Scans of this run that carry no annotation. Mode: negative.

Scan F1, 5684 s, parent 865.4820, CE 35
(489.3668,100), (773.1827,63), (620.5544,61), (343.3456,59), (787.5706,53), (709.6642,53), (720.3992,52), (819.0755,52), (698.3066,45), (384.7002,42), (651.7123,42), (401.0416,30), (358.2807,29), (725.2284,28), (679.4716,27), (608.1787,25), (535.5888,24), (806.6400,20), (719.4182,20), (673.0923,20), (666.4271,19), (761.1456,19), (730.9931,16), (845.1194,16), (821.4164,13), (846.4763,13), (847.5357,12), (700.5861,12)

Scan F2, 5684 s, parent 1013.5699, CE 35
(681.6309,100), (583.3703,97), (995.2367,74), (889.8063,67), (701.2427,54), (945.5488,53), (998.9275,44), (883.9767,35), (680.7288,29), (934.6213,29), (876.3434,24), (445.3496,20)

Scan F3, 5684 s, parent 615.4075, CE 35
(597.5323,100), (579.5773,64), (557.5886,41), (435.4963,23), (351.3770,21), (415.3473,19), (427.1960,19), (433.7910,14), (539.5988,13), (561.6649,10), (321.3829,9), (403.3464,7), (305.3584,7), (299.2576,7), (551.6332,6), (405.3766,6), (473.1690,6), (359.3187,6), (451.5437,6), (552.5368,5), (469.2074,5), (471.1821,5), (379.3777,4)

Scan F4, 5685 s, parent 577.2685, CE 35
(225.0327,100), (299.0883,86), (277.3048,17), (300.0954,16), (226.0515,15), (206.9558,12), (165.0490,6)

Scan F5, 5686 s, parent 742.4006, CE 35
(412.4211,100), (267.1800,40), (723.3288,33), (724.5033,33), (727.5503,25), (695.7110,24), (306.0573,21), (646.2184,20), (658.1236,19), (276.1190,17), (505.3889,16), (698.3321,16), (615.7294,15), (725.1255,14), (706.3394,13), (341.4084,11), (478.6832,11), (282.1233,10), (268.2944,9), (680.2091,9), (712.9897,9), (410.3308,8), (652.3650,7), (656.9052,7), (485.2460,7), (279.1459,6), (285.3314,5), (374.2720,5)

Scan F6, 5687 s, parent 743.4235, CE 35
(507.3978,100), (725.6901,30), (279.2219,18), (412.3749,16), (415.3775,9), (706.8813,8), (699.5803,8), (681.5609,7), (597.8163,6), (702.4175,5), (655.7398,5), (724.6811,5), (721.1265,5), (431.1740,4), (697.5580,4)

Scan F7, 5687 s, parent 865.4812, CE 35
(847.4227,100), (819.3022,86), (609.9455,64), (594.9658,61), (595.6926,59), (719.1701,57), (803.6528,51), (792.5859,37), (789.3945,34), (551.0512,33), (511.3414,32), (804.9804,27), (704.7057,26), (609.3060,24), (708.7390,23), (787.2119,22), (762.3596,21), (655.1021,19), (830.5779,18), (729.3779,15), (649.4686,15), (765.3083,15), (307.3586,13), (750.5754,12), (725.8565,11), (490.6840,10), (717.2106,8), (677.5240,7)

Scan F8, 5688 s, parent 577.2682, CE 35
(224.9893,100), (299.0873,80), (300.0862,13), (207.0474,9), (226.1030,7), (317.1625,6), (278.3441,4), (165.0082,4)

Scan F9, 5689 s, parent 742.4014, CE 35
(412.1959,100), (724.5887,65), (696.0323,34), (280.2792,30), (698.7109,27), (657.8581,24), (311.1899,22), (255.3158,22), (668.2538,20), (661.7767,13), (697.7948,12), (406.6677,12), (725.8187,8), (503.9204,7), (735.2651,4)

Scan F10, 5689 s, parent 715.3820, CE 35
(679.1729,100), (680.2839,88), (569.5330,21), (211.1794,20), (249.1579,20), (699.5907,15), (631.8467,13), (473.3950,11), (457.2319,10), (448.4318,10), (429.2008,10), (635.8340,8), (680.9106,8), (467.5629,7), (698.8256,6), (594.5384,6), (672.6206,6), (669.0064,6), (447.6614,5), (407.0340,5), (446.3604,5), (671.7092,4)

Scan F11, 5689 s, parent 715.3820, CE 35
(679.3177,100), (680.1938,59), (681.3004,43), (673.1439,30), (571.6645,21), (671.1415,19), (297.2711,13), (685.6777,12), (686.8791,9), (428.8599,8), (678.5176,8), (443.1910,8), (430.0284,7), (683.7308,7), (713.3499,6), (699.5772,6), (654.3728,6), (571.0529,6), (316.3221,6), (424.3435,6), (600.4721,6), (539.4969,5), (373.9906,5), (637.7141,5), (249.1504,5), (241.2696,5), (657.7924,5), (626.8754,4)

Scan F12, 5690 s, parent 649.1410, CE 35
(605.3684,100), (585.5953,16), (630.7897,11), (563.4904,10), (612.6989,7), (288.7904,6), (631.6414,6), (267.2731,6), (279.0376,5), (603.1915,5), (272.2633,5), (595.6012,4), (277.2620,4), (543.5762,4)

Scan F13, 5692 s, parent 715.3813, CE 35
(679.2852,100), (680.1668,37), (670.9575,26), (681.2294,22), (429.2516,20), (571.3979,18), (673.5119,18), (211.2673,17), (674.2570,16), (664.5839,14), (464.6942,14), (699.4547,12), (633.4670,9), (672.8881,8), (313.0074,8), (263.2233,7), (646.7341,7), (450.4161,7), (466.7495,6), (656.6501,6), (577.5505,6), (698.4949,6), (447.3624,6), (570.5154,6), (271.3192,5), (445.4495,5), (663.4741,5), (581.1938,5)

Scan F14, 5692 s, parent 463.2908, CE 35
(447.3593,100), (445.4638,68), (255.2859,24), (417.0582,22), (446.4378,19), (448.4383,17), (418.8972,16), (443.0668,11), (344.7694,9), (209.0210,9), (293.3007,6), (297.1934,6), (277.3248,5), (326.9087,4), (356.4135,4)

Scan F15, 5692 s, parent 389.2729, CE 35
(371.3162,100), (372.4201,12), (373.3642,10)

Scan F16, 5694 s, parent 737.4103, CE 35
(691.4351,100), (690.8314,6)

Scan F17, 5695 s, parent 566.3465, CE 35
(506.3143,100), (520.4891,6)

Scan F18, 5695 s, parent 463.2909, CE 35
(447.3696,100), (445.4240,65), (416.8986,41), (448.3326,29), (446.4596,28), (418.8608,27), (297.3285,11), (444.6895,8), (344.9217,8), (457.2730,8), (209.1813,8), (419.6890,7), (277.3020,6), (401.4064,6), (269.2941,6), (443.1169,5), (399.0374,4)

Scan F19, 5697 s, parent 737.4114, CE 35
(691.2858,100)

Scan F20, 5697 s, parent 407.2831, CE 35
(389.3604,100), (343.3266,8)

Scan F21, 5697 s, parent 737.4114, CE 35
(692.4249,100), (691.7076,16)

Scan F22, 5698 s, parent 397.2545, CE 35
(379.3864,100), (343.3297,94), (353.2499,41), (351.2354,29), (375.3506,19), (194.8627,18), (325.3623,17), (329.2523,16), (311.2050,14), (367.2366,14), (313.2415,13), (383.2796,10), (378.7362,8), (355.1722,7), (234.9203,6), (134.9636,6), (183.1552,5), (327.2934,5)

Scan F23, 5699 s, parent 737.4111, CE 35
(692.2590,100)

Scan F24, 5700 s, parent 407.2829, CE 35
(389.3647,100)

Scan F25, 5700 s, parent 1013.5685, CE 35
(995.2897,100), (668.6671,36), (624.0100,32), (680.0327,29), (996.3121,21), (677.1086,16), (914.8052,11), (613.4654,11), (759.7311,8), (927.0841,8), (683.4473,8), (821.8750,8)

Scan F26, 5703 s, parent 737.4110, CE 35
(693.4225,100), (692.5637,22)

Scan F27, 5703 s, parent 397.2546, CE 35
(353.3487,100), (343.3279,90), (379.0744,70), (335.3922,32), (313.3871,23), (360.8098,16), (354.2622,15), (359.2044,15), (362.0567,10), (180.9662,10), (337.3089,9), (357.7289,9), (207.2572,9), (333.3607,6), (198.9422,6), (298.9253,6), (265.2328,6), (309.2031,5), (349.2932,5), (303.2866,5), (192.0044,4)

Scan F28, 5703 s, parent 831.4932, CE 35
(537.4791,100), (575.4249,37), (813.7153,37), (733.6576,22), (795.7388,11), (685.7136,11), (609.1429,9), (719.2005,9), (775.8915,9), (781.6442,9), (719.8162,9), (752.1585,8), (574.6041,8), (594.3220,8), (539.6250,7), (761.9091,7), (787.7009,6), (555.5015,6), (651.7283,6), (631.3391,6), (538.4070,5), (665.5861,5), (479.6605,5), (721.2993,5), (543.1766,4), (808.1521,4), (814.5963,4)

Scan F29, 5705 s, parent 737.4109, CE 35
(693.3611,100), (692.7418,24), (691.4204,4)

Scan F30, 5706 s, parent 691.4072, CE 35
(223.1918,100), (459.2468,65), (249.2671,55), (644.8977,31), (205.0091,25), (441.3296,20), (532.3114,15), (647.5115,15), (437.3234,13), (427.3297,13), (673.4136,12), (626.4011,12), (253.0762,11), (655.3856,11), (423.4419,10), (275.3142,7), (663.0275,7), (469.5561,7), (623.2122,6), (289.2415,6), (485.3768,6), (225.0852,5), (301.2399,5)

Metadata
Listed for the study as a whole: Petroselinum crispum, blank sample
Mass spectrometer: LTQ-FT (Thermo Fisher Scientific)
Run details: organism: Petroselinum crispum; tissue: shoot; cultivar: Paramount; treatment: cultivation shelf grown
Study: LC-MS analysis of parsley
